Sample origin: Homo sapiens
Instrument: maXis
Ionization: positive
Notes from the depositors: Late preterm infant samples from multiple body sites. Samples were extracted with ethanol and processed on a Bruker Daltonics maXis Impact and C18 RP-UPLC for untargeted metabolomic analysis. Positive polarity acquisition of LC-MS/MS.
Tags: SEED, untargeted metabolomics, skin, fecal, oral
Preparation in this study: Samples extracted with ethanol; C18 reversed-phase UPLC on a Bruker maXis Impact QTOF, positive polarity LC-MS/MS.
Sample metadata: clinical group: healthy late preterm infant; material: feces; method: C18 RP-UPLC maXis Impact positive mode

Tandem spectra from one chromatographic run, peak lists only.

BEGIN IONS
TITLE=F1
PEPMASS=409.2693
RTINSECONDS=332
409.269 100
189.170 10
95.089 9
351.182 9
105.074 9
407.256 9
107.089 8
119.090 6
137.101 6
159.123 6
257.057 6
109.106 5
195.128 5
353.211 5
407.220 5
199.152 5
125.100 5
263.132 4
147.118 4
END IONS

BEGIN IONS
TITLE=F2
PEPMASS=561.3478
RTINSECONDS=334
559.342 100
189.120 47
351.227 37
227.138 37
337.115 36
355.214 29
307.105 26
125.100 24
184.077 21
107.090 20
293.214 18
543.350 17
369.212 16
279.167 16
349.214 16
157.088 15
173.135 15
245.149 15
401.234 15
95.088 15
231.130 15
371.220 15
383.307 14
305.182 14
447.289 13
505.333 13
213.167 13
261.117 13
END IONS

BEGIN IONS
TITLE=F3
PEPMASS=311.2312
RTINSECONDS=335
149.065 100
105.038 60
95.090 14
91.058 13
109.104 12
107.088 10
119.089 10
81.073 10
133.106 10
93.073 9
291.206 9
135.084 8
99.048 7
309.212 7
193.130 7
147.086 7
159.122 6
83.089 6
97.067 6
149.100 6
167.110 6
135.122 5
153.134 5
147.125 5
133.071 5
139.116 5
275.211 5
111.085 5
END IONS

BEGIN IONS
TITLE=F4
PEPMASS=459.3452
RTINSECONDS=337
459.344 100
457.327 12
109.105 4
456.278 4
145.108 3
261.117 2
119.092 2
125.099 2
111.084 2
131.095 2
149.066 2
95.051 2
93.074 2
121.104 2
133.064 2
189.119 2
133.106 2
127.118 2
161.103 2
373.242 2
123.122 2
END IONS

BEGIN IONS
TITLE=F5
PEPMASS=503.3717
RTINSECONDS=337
503.371 100
501.352 12
501.304 11
261.119 6
194.123 4
149.066 3
151.117 3
147.121 3
262.126 3
121.105 2
133.102 2
179.111 2
126.058 2
163.118 2
159.121 2
233.081 2
307.212 2
234.124 2
219.140 2
161.136 2
153.096 2
163.083 2
233.124 2
483.324 2
END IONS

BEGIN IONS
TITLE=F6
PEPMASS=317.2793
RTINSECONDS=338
149.065 100
105.037 42
95.089 13
133.106 11
109.106 10
147.123 10
150.069 9
161.137 9
97.104 9
83.088 7
245.235 7
121.105 7
107.090 7
175.155 6
81.073 5
105.072 5
119.090 5
149.137 5
123.121 4
93.072 4
165.133 4
163.154 4
97.068 4
137.137 4
263.247 4
69.074 4
135.123 4
137.100 3
END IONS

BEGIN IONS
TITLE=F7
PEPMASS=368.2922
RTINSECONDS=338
85.032 100
368.292 73
144.107 19
189.171 14
95.089 11
133.106 8
123.121 8
207.180 7
81.074 7
109.105 7
163.154 6
309.216 5
157.056 4
121.105 4
147.123 4
107.088 4
119.088 3
190.174 3
366.150 3
93.074 3
86.034 3
105.074 3
137.100 3
123.084 3
151.117 2
229.153 2
79.056 2
97.068 2
END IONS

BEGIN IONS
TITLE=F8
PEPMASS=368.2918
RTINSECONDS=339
85.032 100
368.292 51
144.107 16
189.170 10
133.106 6
109.105 6
81.073 6
95.090 5
119.090 4
123.120 4
147.122 4
163.154 4
86.035 3
107.089 3
157.055 3
207.182 3
79.058 2
145.110 2
67.057 2
93.073 2
97.068 2
137.102 2
309.215 2
105.072 2
135.121 2
366.155 2
121.106 2
83.088 2
END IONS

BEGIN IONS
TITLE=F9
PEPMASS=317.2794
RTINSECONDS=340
149.065 100
105.038 39
150.069 11
81.073 4
133.108 4
109.104 3
147.121 3
95.089 3
119.089 3
106.041 3
121.104 3
107.089 2
123.122 2
97.103 2
135.122 2
149.138 2
245.231 2
161.138 2
137.098 2
93.073 2
83.089 2
163.152 2
165.134 2
151.071 1
95.052 1
251.126 1
97.068 1
111.120 1
END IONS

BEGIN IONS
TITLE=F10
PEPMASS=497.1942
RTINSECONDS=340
497.194 100
233.086 26
381.108 25
382.112 7
234.090 3
261.119 3
149.064 2
121.106 2
495.308 1
383.116 1
191.110 1
135.123 1
157.086 1
187.155 1
305.112 1
283.178 1
137.100 1
153.096 1
463.381 1
133.093 1
93.072 1
107.089 1
194.127 1
213.173 1
189.131 1
235.092 1
335.233 1
291.205 1
END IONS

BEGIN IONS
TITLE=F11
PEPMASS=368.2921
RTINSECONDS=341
85.032 100
368.293 57
144.108 15
133.105 10
189.171 8
109.106 8
95.089 7
81.074 6
163.153 6
121.105 5
119.089 5
123.120 5
309.217 5
147.123 5
366.120 4
107.089 4
366.150 4
86.034 4
165.170 4
207.182 3
157.056 3
91.057 3
93.074 3
105.076 3
105.039 3
149.065 3
84.085 3
145.108 3
END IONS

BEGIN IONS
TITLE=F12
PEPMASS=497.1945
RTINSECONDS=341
497.194 100
233.086 30
381.108 28
382.112 6
234.091 4
277.078 3
261.119 3
495.306 2
165.098 1
129.058 1
133.104 1
149.064 1
97.104 1
157.091 1
150.069 1
235.092 1
494.298 1
495.269 1
135.124 1
145.109 1
125.100 1
305.112 1
89.066 1
139.081 1
111.113 1
191.113 1
159.121 1
163.080 1
END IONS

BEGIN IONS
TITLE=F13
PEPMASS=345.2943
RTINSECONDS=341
85.032 100
105.037 16
144.107 16
285.216 15
163.081 12
345.295 11
183.181 8
86.036 5
149.065 3
286.219 3
133.033 3
109.106 2
201.192 2
145.109 2
106.040 2
95.090 1
164.085 1
184.183 1
129.082 1
219.204 1
85.104 1
END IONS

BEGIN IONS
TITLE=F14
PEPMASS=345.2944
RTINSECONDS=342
85.032 100
144.107 16
105.037 15
285.216 14
163.082 12
345.295 8
183.181 6
86.035 5
149.065 3
286.220 3
109.105 2
129.082 2
95.089 2
164.085 2
184.184 2
201.194 1
133.034 1
145.108 1
229.153 1
106.040 1
81.073 1
END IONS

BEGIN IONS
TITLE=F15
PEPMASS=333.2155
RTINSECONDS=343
149.065 100
105.037 25
150.068 15
333.215 6
106.041 3
107.091 2
109.106 2
215.030 2
93.072 2
145.107 1
331.204 1
247.095 1
175.157 1
151.072 1
END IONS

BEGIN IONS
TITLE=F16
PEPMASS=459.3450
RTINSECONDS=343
459.344 100
457.327 26
227.133 12
245.146 10
125.100 10
189.118 9
457.272 7
171.110 5
153.098 5
107.090 4
273.178 4
83.089 4
149.063 4
97.104 3
123.123 3
133.106 3
165.095 3
119.089 3
151.114 3
93.072 3
135.086 3
159.122 2
121.105 2
131.085 2
441.329 2
123.085 2
109.069 2
END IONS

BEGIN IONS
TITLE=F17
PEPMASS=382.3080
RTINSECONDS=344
382.308 100
85.032 69
144.107 35
109.105 31
123.121 23
147.121 19
153.132 18
255.167 18
135.122 15
107.090 11
97.066 10
121.104 10
95.089 9
81.073 9
255.220 8
123.083 7
171.074 7
145.107 6
177.171 6
227.140 6
241.153 6
139.113 6
133.103 6
159.124 6
99.085 6
110.107 6
137.137 6
229.086 6
END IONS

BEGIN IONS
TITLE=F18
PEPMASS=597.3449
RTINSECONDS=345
597.344 100
595.364 37
409.234 17
437.234 8
387.253 5
211.101 5
189.117 5
410.233 5
594.348 5
227.137 4
337.119 4
351.223 4
153.100 4
285.172 4
183.102 3
369.213 3
413.238 3
125.102 3
283.162 3
177.121 3
121.105 3
414.358 3
81.074 3
299.166 3
291.203 3
365.148 3
367.350 3
407.074 2
END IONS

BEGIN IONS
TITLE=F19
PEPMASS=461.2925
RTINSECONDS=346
459.344 100
125.100 21
227.133 20
119.090 16
189.121 15
282.291 14
459.287 14
461.299 12
245.147 12
135.085 11
97.105 10
217.149 9
171.107 9
458.328 8
273.179 8
283.293 8
153.094 5
107.087 5
443.275 5
274.179 5
246.150 4
251.141 3
261.134 3
135.122 3
105.038 3
149.062 3
143.107 3
171.142 3
END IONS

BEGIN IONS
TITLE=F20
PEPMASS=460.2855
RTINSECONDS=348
119.089 100
135.086 54
457.328 32
227.133 18
458.331 18
120.093 17
107.090 16
245.144 11
125.100 10
457.284 10
111.048 7
129.058 6
458.298 6
91.056 6
415.219 6
155.111 5
109.107 5
189.119 5
136.089 5
133.105 5
321.252 5
217.148 5
251.130 5
123.124 4
161.138 4
151.115 4
157.105 4
149.139 4
END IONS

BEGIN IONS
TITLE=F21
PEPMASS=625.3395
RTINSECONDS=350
622.049 100
625.339 33
623.051 27
540.024 13
437.229 10
478.005 5
558.034 4
476.008 3
415.985 2
456.001 2
211.103 2
393.983 2
438.235 2
541.028 2
413.989 2
227.135 2
331.966 1
337.117 1
479.002 1
415.245 1
621.908 1
279.242 1
END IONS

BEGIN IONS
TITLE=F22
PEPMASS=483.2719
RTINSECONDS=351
483.274 100
481.308 21
225.122 13
481.270 12
97.103 9
121.106 8
163.118 8
184.075 7
151.115 7
145.105 7
183.104 7
165.094 6
123.080 6
105.038 6
239.188 6
371.220 6
255.221 6
151.081 5
335.218 5
351.201 5
423.220 5
END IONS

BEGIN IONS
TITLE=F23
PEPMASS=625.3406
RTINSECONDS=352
622.050 100
623.052 25
540.023 11
625.341 7
478.005 4
558.033 4
393.984 3
476.007 2
541.027 2
437.233 2
456.003 2
415.986 2
413.991 2
331.965 2
295.237 1
277.226 1
623.359 1
457.998 1
END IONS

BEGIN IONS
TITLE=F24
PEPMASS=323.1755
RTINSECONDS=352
176.089 100
161.066 80
151.081 57
133.070 37
177.095 27
259.177 16
147.085 16
321.214 15
175.081 15
201.096 15
105.074 13
107.052 12
162.069 12
145.071 12
157.069 12
159.086 11
189.097 11
202.107 10
251.120 10
203.113 9
117.073 8
129.075 8
146.077 8
281.128 8
321.122 8
187.082 8
131.054 8
243.109 8
END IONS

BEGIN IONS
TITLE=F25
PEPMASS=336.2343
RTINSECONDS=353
336.237 100
294.253 53
163.082 39
215.030 31
259.177 29
149.065 26
105.038 26
107.090 22
151.071 22
197.011 21
95.088 21
147.120 20
150.069 19
93.074 19
161.102 19
301.105 19
121.104 18
229.086 17
179.007 15
247.088 15
135.084 15
END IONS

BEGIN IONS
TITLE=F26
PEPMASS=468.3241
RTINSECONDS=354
184.080 100
104.111 23
468.324 16
125.004 7
185.082 6
285.251 5
86.100 5
450.314 4
258.119 3
286.253 1
105.114 1
END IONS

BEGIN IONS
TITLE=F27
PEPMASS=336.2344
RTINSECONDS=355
215.030 100
149.064 98
336.236 88
105.036 65
294.256 64
296.269 59
197.020 55
179.009 51
334.223 47
95.054 41
150.068 40
95.089 38
207.063 37
135.082 35
267.067 34
135.120 33
169.057 33
151.073 32
END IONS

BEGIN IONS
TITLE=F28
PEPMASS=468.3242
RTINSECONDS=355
184.080 100
104.111 25
468.325 12
125.004 7
185.083 7
86.100 6
285.253 6
450.313 3
258.118 2
105.114 1
286.255 1
END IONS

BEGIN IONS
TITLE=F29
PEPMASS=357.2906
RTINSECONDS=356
85.032 100
357.291 65
147.122 58
163.080 54
135.122 53
161.138 52
133.104 46
105.037 45
149.138 43
121.105 36
175.154 33
109.105 33
107.090 32
119.090 32
201.170 31
95.090 29
159.122 28
105.075 26
93.073 25
121.032 23
179.077 23
299.232 23
215.187 22
195.145 22
275.211 20
163.155 19
247.178 18
83.089 18
END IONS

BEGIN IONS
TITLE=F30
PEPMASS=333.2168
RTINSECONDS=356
149.065 100
105.037 27
150.067 11
333.215 8
215.031 5
247.096 4
331.200 4
229.080 3
123.120 3
179.009 3
119.090 3
231.098 3
197.017 3
106.040 2
93.074 2
155.113 2
285.110 2
285.073 2
135.121 2
159.123 2
121.107 2
97.104 2
221.078 2
287.124 2
END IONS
